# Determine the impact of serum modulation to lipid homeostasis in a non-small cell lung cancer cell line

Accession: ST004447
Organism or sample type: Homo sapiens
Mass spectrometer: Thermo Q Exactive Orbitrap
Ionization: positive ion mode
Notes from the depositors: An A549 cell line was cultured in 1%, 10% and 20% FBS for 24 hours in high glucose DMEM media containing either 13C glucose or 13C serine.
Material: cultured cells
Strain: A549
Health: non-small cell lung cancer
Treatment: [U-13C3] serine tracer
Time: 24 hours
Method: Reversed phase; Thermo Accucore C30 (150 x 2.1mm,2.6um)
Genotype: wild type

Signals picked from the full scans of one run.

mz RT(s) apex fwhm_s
301.179 1765 1.2e5 611
1036.261 1766 1.4e5 456
630.622 1766 1.0e5 425
1356.323 1766 8.5e4 35
546.528 1767 2.2e5 488
285.148 1768 7.8e4 431
1044.988 1768 1.9e5 24
285.184 1769 2.3e5 563
209.081 1769 1.5e5 571
922.916 1770 9.9e4 9
588.176 1771 9.3e4 270
778.743 1774 2.4e5 7
574.558 1775 1.7e5 439
1250.301 1775 1.2e5 128
235.119 1777 1.8e5 448
1186.288 1780 1.0e5 391
1023.927 1780 9.8e4 10
297.184 1781 1.0e5 487
547.531 1782 9.1e4 461
1206.332 1787 8.9e4 325
752.727 1789 5.7e5 9
997.912 1789 8.3e4 10
757.682 1790 8.2e4 8
369.351 1791 2.0e5 9
268.263 1791 8.5e4 539
848.515 1794 8.7e4 516
341.304 1796 1.0e5 524
1356.323 1797 8.4e4 23
746.520 1801 7.8e4 161
500.379 1804 6.4e5 1093
225.043 1804 5.7e5 828
271.169 1805 4.1e5 786
518.497 1805 1.4e5 447
593.569 1805 1.2e5 328
515.289 1806 5.5e5 987
498.363 1807 4.3e5 985
289.058 1807 1.0e5 412
1228.298 1807 9.7e4 336
716.436 1807 7.8e4 144
780.211 1807 1.8e5 402
972.249 1808 1.4e5 412
1358.678 1808 7.7e4 5
287.200 1808 1.3e5 614
541.291 1808 1.2e5 139
391.284 1808 7.9e4 527
236.113 1809 6.3e5 620
338.253 1809 2.9e5 978
537.506 1809 2.3e5 486
338.180 1809 2.2e5 918
285.100 1809 2.1e5 571
292.133 1809 1.5e5 580
225.060 1809 9.4e4 509
271.205 1810 1.4e5 410
403.232 1814 1.1e5 503
250.086 1815 2.9e5 563
1073.019 1816 9.7e4 17
269.189 1817 1.5e5 563
556.173 1818 1.9e5 860
538.287 1819 9.0e4 554
600.432 1819 7.7e4 225
587.310 1820 8.8e4 410
658.653 1820 8.4e4 300
322.176 1821 8.2e4 6
359.028 1821 7.8e4 186
483.459 1822 2.1e5 348
844.224 1822 2.0e5 424
896.296 1822 8.5e4 95
251.149 1823 1.1e5 568
380.241 1824 1.9e5 422
388.393 1824 1.6e5 944
310.143 1824 1.6e5 512
219.195 1824 1.5e5 604
630.331 1825 1.6e5 46
538.145 1825 1.3e5 724
329.211 1825 1.3e5 614
910.257 1826 1.0e5 239
538.508 1826 9.0e4 359
950.946 1827 1.3e5 8
512.494 1827 8.5e4 327
281.051 1829 2.2e5 735
849.633 1829 7.8e4 74
1048.007 1833 1.1e5 13
464.130 1836 8.6e4 35
1047.004 1836 1.5e5 12
716.199 1838 1.8e5 500
1122.275 1838 8.2e4 383
481.443 1839 2.6e5 498
315.195 1839 2.0e5 583
526.500 1840 1.2e5 552
543.339 1840 7.7e4 68
984.275 1841 7.8e4 118
401.268 1842 9.1e4 422
463.130 1843 2.8e5 913
290.159 1843 8.9e4 377
453.238 1844 8.9e4 80
509.475 1844 3.2e5 501
557.409 1846 9.8e4 582
579.514 1847 1.4e5 388
1132.313 1847 7.8e4 95
372.100 1847 2.3e5 867
